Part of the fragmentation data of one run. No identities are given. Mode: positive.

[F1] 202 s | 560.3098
(89.0552 3%), (133.0886 3%), (157.0838 3%), (165.1394 3%), (166.0934 4%), (188.1124 5%), (210.1156 6%), (221.1380 10%), (232.1304 6%), (254.1184 4%), (262.1005 4%), (269.9657 4%), (275.0714 5%), (275.1175 3%), (309.0648 3%), (324.0304 3%), (342.2233 4%), (344.2333 3%), (349.1681 3%), (351.1313 3%), (387.1749 3%), (395.1068 3%), (479.2526 3%), (497.0028 3%), (497.2688 4%), (508.1009 3%), (521.0245 3%), (539.2293 3%), (549.3221 11%), (549.8613 4%), (551.2968 3%), (557.3215 5%), (557.7952 4%), (558.3010 4%), (558.3383 7%), (560.3110 100%)

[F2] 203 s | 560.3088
(104.0423 5%), (133.0880 8%), (140.9127 6%), (166.0905 10%), (172.0891 5%), (175.0569 5%), (177.1160 8%), (187.1125 4%), (188.1042 4%), (210.1138 4%), (221.0888 4%), (232.1370 4%), (249.1455 4%), (265.1653 8%), (277.2169 4%), (299.2127 4%), (320.0680 5%), (335.1747 4%), (363.1151 5%), (367.8882 4%), (368.1888 4%), (391.1148 4%), (410.1095 6%), (471.3473 6%), (485.1055 4%), (515.2245 5%), (515.6229 5%), (529.9953 4%), (548.1730 6%), (549.3361 8%), (550.3430 5%), (557.2915 18%), (557.3572 4%), (557.8275 8%), (558.3230 13%), (560.3103 100%)

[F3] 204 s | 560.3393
(89.0607 55%), (97.0655 12%), (102.0685 18%), (123.1127 9%), (124.0780 11%), (133.0850 64%), (136.9301 13%), (146.0931 25%), (155.0985 19%), (164.1078 14%), (168.1081 9%), (177.1152 100%), (178.1193 15%), (190.1196 13%), (199.1250 30%), (221.1381 22%), (236.9850 12%), (243.1571 10%), (251.1206 12%), (265.1623 11%), (276.1530 10%), (331.1458 10%), (369.0715 10%), (369.9525 11%), (378.3994 12%), (380.0758 10%), (397.1510 12%), (432.0387 13%), (441.2305 10%), (471.0838 12%), (479.7541 10%), (484.1747 10%), (499.1677 11%), (527.3566 10%), (549.8154 12%), (558.2770 11%)

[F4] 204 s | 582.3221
(137.0582 6%), (144.0779 4%), (151.0414 4%), (155.0972 5%), (169.0162 5%), (179.1257 4%), (183.0821 5%), (184.0691 5%), (197.1340 4%), (200.1034 4%), (210.1181 4%), (214.0086 4%), (214.9968 4%), (232.1295 6%), (242.0138 5%), (245.0310 5%), (264.9002 5%), (276.1570 5%), (284.8861 4%), (320.1329 4%), (361.0023 4%), (409.1357 4%), (419.2250 4%), (426.9842 4%), (445.2651 3%), (467.1170 4%), (481.0960 3%), (490.8192 4%), (491.3304 5%), (494.0046 4%), (524.1803 4%), (531.5925 5%), (571.8268 7%), (579.3065 15%), (580.3651 6%), (582.3243 100%)

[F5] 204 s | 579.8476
(132.1724 51%), (133.0820 100%), (152.9894 70%), (177.1147 89%), (210.1142 70%), (212.0384 54%), (225.0808 78%), (232.1346 92%), (267.0514 68%), (271.0171 62%), (284.1578 73%), (299.9946 87%), (331.0164 54%), (343.0827 51%), (349.2142 81%), (372.1198 54%), (375.2358 68%), (386.1452 57%), (401.9905 54%), (428.5099 54%), (430.0364 49%), (459.0932 73%), (460.0791 68%), (461.6964 97%), (480.2380 49%), (492.2057 73%), (492.5940 57%), (498.0936 54%), (503.7031 68%), (522.1707 78%), (535.2109 57%), (538.8223 76%), (561.8383 87%), (572.3420 57%), (577.3030 51%), (577.3420 54%)

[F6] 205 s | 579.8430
(133.0835 79%), (145.0192 49%), (169.1004 36%), (177.1114 74%), (184.0544 36%), (189.1100 54%), (189.1281 51%), (229.1507 41%), (247.0856 41%), (249.0917 41%), (250.1513 49%), (271.9771 43%), (274.0839 48%), (281.0746 36%), (297.1518 41%), (309.1320 49%), (358.0240 69%), (362.4304 49%), (423.1116 59%), (435.0446 39%), (446.4798 41%), (455.2359 56%), (457.0513 41%), (459.0862 39%), (460.5468 49%), (461.2849 38%), (482.0966 54%), (489.0686 41%), (506.3611 46%), (548.1693 43%), (565.9301 46%), (568.8450 100%), (571.3403 44%), (574.1208 44%), (578.1943 44%), (579.8500 41%)

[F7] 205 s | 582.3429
(87.0434 26%), (89.0571 88%), (133.0868 100%), (155.1061 29%), (166.0950 40%), (171.0331 19%), (177.1268 27%), (185.0582 18%), (199.1235 40%), (209.0750 37%), (221.1393 34%), (233.0719 18%), (263.1466 23%), (293.1860 17%), (327.1147 21%), (345.0565 22%), (352.7141 19%), (357.1309 19%), (365.1178 22%), (395.2154 19%), (407.9942 21%), (409.0662 22%), (439.0373 25%), (440.1588 18%), (453.1391 17%), (462.5170 17%), (463.9943 18%), (477.7532 23%), (511.1941 18%), (539.1785 40%), (571.2981 24%), (572.3381 32%), (579.2632 19%), (579.3184 31%), (579.8331 51%), (580.3412 60%)

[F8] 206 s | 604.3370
(188.1010 4%), (189.1265 4%), (211.0719 4%), (231.0535 3%), (233.1115 3%), (254.1445 7%), (254.9225 4%), (255.0928 5%), (283.1797 4%), (286.0180 4%), (292.1653 4%), (295.0428 3%), (301.0232 3%), (313.0576 4%), (315.0431 3%), (363.0267 4%), (369.1073 4%), (388.1830 6%), (397.2085 4%), (452.9726 3%), (456.9064 4%), (470.6674 3%), (499.1479 3%), (500.0098 4%), (523.2719 3%), (528.1467 3%), (529.1251 4%), (540.0011 3%), (543.5560 3%), (557.9941 4%), (593.3621 4%), (601.3229 6%), (601.8301 4%), (602.3366 7%), (602.3812 3%), (604.3321 100%)

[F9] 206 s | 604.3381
(89.0594 4%), (122.0659 3%), (133.0858 3%), (144.0796 2%), (166.0817 3%), (185.0475 3%), (188.1029 3%), (210.1156 3%), (227.0292 3%), (236.0639 3%), (296.1075 2%), (301.1355 3%), (308.1100 3%), (309.1922 2%), (311.1989 2%), (318.0991 2%), (348.0190 3%), (379.0682 3%), (410.0337 3%), (411.1920 2%), (412.2184 2%), (458.0890 3%), (488.2581 3%), (500.5552 3%), (517.1689 3%), (554.8364 3%), (555.1375 2%), (577.3051 2%), (593.3541 5%), (593.8507 2%), (601.3287 8%), (601.7783 2%), (601.8477 3%), (602.3609 7%), (602.8311 2%), (604.3389 100%)

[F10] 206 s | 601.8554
(89.0567 62%), (133.0856 38%), (147.1194 38%), (161.0945 37%), (177.1038 38%), (185.0376 48%), (231.9586 34%), (238.1418 43%), (253.0990 34%), (254.8955 51%), (255.0805 40%), (274.9281 62%), (275.1221 65%), (291.1096 55%), (303.1375 54%), (304.0003 40%), (325.1856 35%), (325.9650 45%), (334.1364 42%), (367.0068 34%), (398.4390 35%), (404.1525 42%), (414.8565 34%), (471.1791 52%), (472.5782 34%), (491.2461 38%), (500.1196 38%), (547.0460 37%), (554.1481 46%), (571.8333 35%), (575.8972 42%), (580.6408 52%), (593.3075 40%), (593.8463 92%), (599.2802 37%), (601.8599 100%)

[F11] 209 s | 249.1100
(105.0307 9%), (112.9926 8%), (145.0634 8%), (161.0493 8%), (171.0995 8%), (201.0413 10%), (203.0743 9%), (219.0995 7%), (225.9968 9%), (228.1234 7%), (231.1675 6%), (249.1110 100%)

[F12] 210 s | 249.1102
(95.0461 4%), (95.0767 8%), (98.9812 9%), (121.0914 6%), (131.1058 4%), (144.9809 4%), (150.8945 7%), (152.0623 5%), (157.1035 4%), (167.0244 4%), (173.0824 6%), (178.9818 6%), (191.1041 3%), (203.0416 3%), (203.1558 4%), (209.0769 5%), (225.0266 4%), (229.0633 5%), (231.0519 4%), (234.0060 4%), (247.0778 13%), (249.1111 100%)

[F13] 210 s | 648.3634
(145.0204 4%), (175.0976 4%), (191.1311 3%), (205.0388 6%), (244.0634 4%), (254.1479 6%), (259.0198 4%), (281.0244 3%), (284.9922 4%), (313.9600 7%), (335.0637 4%), (373.0822 5%), (373.2464 4%), (386.9981 3%), (387.9282 4%), (407.1903 3%), (409.1340 3%), (417.1630 4%), (430.2682 3%), (441.1070 5%), (481.2649 4%), (498.5371 4%), (509.1538 4%), (510.8027 4%), (519.2651 4%), (521.3015 3%), (568.3033 4%), (573.0184 4%), (587.6266 4%), (645.0135 4%), (645.0851 4%), (645.8754 13%), (646.0079 8%), (646.3555 6%), (646.3929 5%), (648.3588 100%)

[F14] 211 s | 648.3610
(131.0738 6%), (133.0852 8%), (134.0913 6%), (135.1001 5%), (147.0835 5%), (168.1075 6%), (188.1043 12%), (207.1009 5%), (209.0859 6%), (217.0927 6%), (217.1319 6%), (218.1071 6%), (227.1053 7%), (245.1346 8%), (264.0211 5%), (306.1304 6%), (309.0523 6%), (343.0391 5%), (368.0582 5%), (383.0079 5%), (387.9883 5%), (424.2202 6%), (427.0726 7%), (436.0670 5%), (456.1161 6%), (464.2260 5%), (467.1296 8%), (475.2727 5%), (534.2347 6%), (579.1921 5%), (608.9995 6%), (637.3838 5%), (645.3592 8%), (645.8913 21%), (646.0206 8%), (648.3662 100%)

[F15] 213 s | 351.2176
(113.0549 2%), (127.0832 3%), (167.1109 2%), (174.0715 2%), (193.0718 2%), (202.0903 2%), (203.0998 3%), (227.0901 2%), (229.0788 2%), (234.0928 2%), (235.1734 2%), (243.9438 2%), (256.0564 2%), (265.0365 2%), (275.0062 2%), (283.1095 2%), (285.1188 2%), (293.1809 2%), (302.8029 2%), (303.0426 2%), (311.7047 3%), (313.1110 2%), (318.1821 3%), (318.7402 2%), (327.9962 2%), (328.0488 2%), (329.0028 4%), (331.1626 2%), (333.2222 2%), (336.2027 2%), (348.9992 2%), (349.1699 7%), (349.2041 11%), (351.2129 100%)

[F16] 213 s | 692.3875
(100.9894 4%), (131.0690 6%), (133.0863 9%), (140.0453 5%), (217.0795 5%), (229.0737 5%), (232.1324 5%), (246.1315 6%), (252.1593 6%), (282.0957 5%), (286.0141 5%), (299.0998 5%), (303.1153 5%), (306.0447 5%), (335.0779 6%), (349.1924 9%), (358.0552 7%), (362.0391 5%), (367.2103 6%), (379.1239 8%), (382.0186 4%), (402.4901 5%), (407.2133 5%), (408.1127 8%), (455.9973 5%), (456.3573 7%), (462.5493 4%), (483.5515 5%), (493.5307 6%), (621.9847 5%), (661.1346 6%), (667.9988 9%), (672.0803 6%), (682.7094 4%), (690.3995 5%), (692.3898 100%)

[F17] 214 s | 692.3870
(111.0717 7%), (133.0851 6%), (177.1178 6%), (199.1288 9%), (219.1207 8%), (255.1625 9%), (263.1292 9%), (285.0666 7%), (288.1793 6%), (327.1473 7%), (359.1826 7%), (377.1557 6%), (381.9363 6%), (391.2150 6%), (408.7276 6%), (460.0279 7%), (476.3457 6%), (515.2133 6%), (518.0074 6%), (530.0468 6%), (535.0489 6%), (563.2856 6%), (602.5396 7%), (607.0823 6%), (609.0374 8%), (617.1674 6%), (655.3080 6%), (669.1997 8%), (669.5284 9%), (683.3726 9%), (689.2950 9%), (689.4540 8%), (689.8966 14%), (690.2491 10%), (690.8732 9%), (692.3890 100%)

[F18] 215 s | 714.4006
(89.0605 12%), (133.0902 7%), (177.0184 7%), (177.1122 10%), (179.0054 9%), (194.0555 7%), (211.0853 9%), (249.1203 11%), (297.1921 13%), (373.1165 7%), (407.1268 8%), (431.1034 7%), (435.2299 7%), (439.9188 11%), (455.1324 8%), (467.1526 7%), (473.1399 8%), (495.0568 8%), (512.7027 10%), (533.9184 7%), (536.0182 8%), (563.6819 7%), (567.1530 8%), (612.1699 7%), (616.9587 8%), (655.1314 9%), (689.3998 8%), (699.3621 8%), (703.4124 8%), (703.9314 8%), (709.8796 11%), (711.3975 14%), (711.9260 25%), (712.2181 9%), (712.3937 23%), (714.3976 100%)

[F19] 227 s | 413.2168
(99.0414 6%), (119.0822 7%), (120.0892 6%), (141.0698 7%), (151.0336 6%), (155.1006 6%), (158.9971 7%), (180.0077 7%), (182.8686 6%), (183.1010 8%), (200.0479 6%), (212.1362 6%), (214.9982 6%), (217.0072 7%), (220.1068 7%), (223.1363 6%), (224.1304 6%), (232.1070 7%), (239.9346 6%), (243.9393 6%), (271.0471 7%), (299.0799 8%), (324.6580 8%), (338.0839 7%), (353.9259 6%), (357.2281 7%), (373.1043 6%), (375.2304 8%), (382.2285 8%), (383.0991 7%), (387.1440 6%), (389.1012 6%), (391.0175 7%), (411.2074 14%), (411.2559 7%), (413.2132 100%)

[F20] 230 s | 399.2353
(107.0868 7%), (133.0997 7%), (164.9837 7%), (171.0910 11%), (206.1337 9%), (217.1574 15%), (233.0357 11%), (239.1562 6%), (257.0208 8%), (257.0692 12%), (257.1057 8%), (259.0578 8%), (268.0297 8%), (274.9381 8%), (289.9421 8%), (293.9150 7%), (295.0257 11%), (309.1527 7%), (314.0631 8%), (327.1565 7%), (327.2302 7%), (332.1003 10%), (334.0351 12%), (341.0511 7%), (347.1783 7%), (356.9990 7%), (357.9998 9%), (366.2250 7%), (368.0043 15%), (368.9942 8%), (369.1003 15%), (373.9789 7%), (376.9778 8%), (378.0084 7%), (385.1809 9%), (399.2321 100%)

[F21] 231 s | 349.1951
(101.0603 7%), (113.0997 5%), (116.9793 8%), (151.0885 5%), (157.0856 6%), (172.0567 11%), (176.0702 7%), (193.1016 7%), (197.0455 7%), (209.0782 9%), (212.9763 6%), (225.0713 7%), (227.9931 5%), (228.9132 8%), (258.9445 7%), (270.0656 7%), (279.1124 10%), (281.0712 5%), (286.9960 5%), (289.1292 7%), (294.2116 6%), (303.1083 8%), (310.1290 5%), (324.1505 8%), (328.6529 10%), (333.2031 7%), (338.0059 6%), (347.1806 15%), (347.2141 5%), (349.1981 100%)

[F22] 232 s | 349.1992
(84.9579 6%), (89.0574 6%), (140.9258 6%), (168.9806 8%), (169.0173 7%), (177.0699 6%), (189.0927 6%), (199.0638 5%), (203.0532 9%), (210.1191 6%), (248.0530 6%), (249.1525 5%), (255.1493 5%), (264.0901 5%), (265.0902 6%), (269.1631 7%), (271.9353 9%), (277.1453 12%), (288.9849 6%), (290.0981 6%), (297.2004 6%), (305.9562 7%), (308.9833 5%), (310.1225 6%), (325.2285 8%), (329.0023 8%), (331.1844 6%), (332.2144 6%), (333.2061 10%), (336.0678 10%), (340.7455 10%), (346.0651 6%), (347.1367 12%), (347.1827 13%), (349.1973 100%)

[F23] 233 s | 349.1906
(125.0913 63%), (133.1024 63%), (179.0543 74%), (179.1109 74%), (183.1028 46%), (183.1373 60%), (191.0996 54%), (195.1297 69%), (212.9881 100%), (215.0564 51%), (216.9350 46%), (217.0726 49%), (222.9460 46%), (229.1377 66%), (235.1062 97%), (247.9317 49%), (253.0647 97%), (263.0632 71%), (266.0892 69%), (267.9370 63%), (303.1173 100%), (338.9994 54%), (347.1259 57%), (347.1838 60%)

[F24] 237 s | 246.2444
(81.0679 5%), (88.0770 8%), (96.0885 6%), (97.1003 6%), (106.0803 6%), (149.0114 6%), (149.1030 6%), (188.0814 5%), (193.1548 4%), (217.0242 11%), (221.0395 6%), (225.0003 8%), (226.1858 9%), (227.1656 5%), (227.1844 6%), (241.0373 6%), (246.2449 100%)

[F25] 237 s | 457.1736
(135.0861 6%), (169.1252 8%), (171.1145 6%), (181.1637 11%), (193.1246 8%), (195.0446 6%), (195.1140 9%), (210.0878 8%), (213.0506 10%), (214.0468 7%), (215.0536 7%), (223.0665 6%), (227.0642 8%), (231.0727 8%), (235.0587 6%), (240.0919 6%), (245.0661 6%), (245.0852 8%), (263.0805 11%), (264.0871 7%), (266.0031 7%), (281.1782 6%), (288.0898 6%), (303.1419 13%), (305.0919 11%), (313.1335 9%), (331.1104 7%), (339.9059 8%), (355.0867 7%), (361.2370 7%), (369.1502 8%), (374.2211 10%), (413.8825 8%), (439.0962 6%), (454.2129 10%), (457.1762 100%)

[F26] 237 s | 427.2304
(98.1051 9%), (129.0517 6%), (186.0878 10%), (193.0048 5%), (193.1253 7%), (199.0958 5%), (206.0931 5%), (211.0969 6%), (233.1063 6%), (241.1412 7%), (243.1137 7%), (260.1279 5%), (261.1268 5%), (263.0790 7%), (275.0959 5%), (288.1042 4%), (303.0034 7%), (321.1822 6%), (324.6951 11%), (350.2311 5%), (366.7654 8%), (370.4463 8%), (371.1048 5%), (371.2122 5%), (373.2052 7%), (374.3995 6%), (377.2603 6%), (409.2638 6%), (410.2247 9%), (425.2134 11%), (427.2347 100%)

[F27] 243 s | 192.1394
(109.1055 3%), (119.0481 32%), (120.0546 5%), (139.0605 4%), (151.0779 3%), (168.9745 2%), (169.0288 4%), (171.0681 4%), (192.1378 100%)

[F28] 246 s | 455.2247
(125.0916 12%), (147.0135 5%), (155.0855 6%), (167.1050 6%), (211.0970 12%), (215.1260 6%), (220.0702 5%), (237.0770 7%), (248.0792 6%), (261.1862 7%), (267.1275 18%), (295.0540 9%), (300.0125 6%), (304.1013 7%), (318.1526 6%), (324.1035 8%), (325.1061 6%), (333.1194 7%), (337.0571 7%), (355.1648 6%), (377.0251 8%), (380.1906 6%), (392.2513 6%), (410.0837 8%), (420.4934 6%), (421.2710 6%), (433.9550 6%), (434.2949 5%), (435.2052 7%), (437.2514 8%), (449.2099 7%), (452.2617 15%), (453.1988 16%), (453.2632 13%), (453.2946 11%), (455.2279 100%)

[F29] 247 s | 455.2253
(89.0576 3%), (95.0844 3%), (125.0926 3%), (171.0318 3%), (175.0231 3%), (177.0168 4%), (190.1308 3%), (205.0277 3%), (211.0979 5%), (213.1041 3%), (223.1524 2%), (224.9804 3%), (227.0563 3%), (227.1258 3%), (240.0104 3%), (245.1402 4%), (267.1234 10%), (268.1177 3%), (270.9817 3%), (276.0237 3%), (289.0830 3%), (339.1335 3%), (344.0655 3%), (352.0602 2%), (355.1115 3%), (356.1775 4%), (373.3036 2%), (390.9614 2%), (393.2101 3%), (396.0321 4%), (415.1655 3%), (418.3035 2%), (424.1273 3%), (432.4751 2%), (453.2451 3%), (455.2274 100%)

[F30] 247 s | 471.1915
(109.0639 10%), (125.0955 14%), (129.0720 7%), (149.1389 11%), (155.0038 7%), (179.0368 9%), (197.0705 7%), (209.0548 14%), (209.1052 7%), (227.0158 8%), (227.0655 8%), (228.1207 6%), (228.2245 7%), (245.0688 29%), (259.1379 9%), (263.0760 26%), (263.1088 16%), (278.2283 8%), (283.0864 11%), (295.1560 7%), (299.1408 7%), (301.0959 39%), (305.1684 8%), (319.1083 19%), (322.1207 12%), (330.1805 7%), (342.6621 8%), (370.1517 9%), (375.6710 10%), (396.0933 9%), (398.0667 8%), (403.2583 8%), (411.1908 11%), (436.1745 7%), (469.2649 8%), (471.1910 100%)
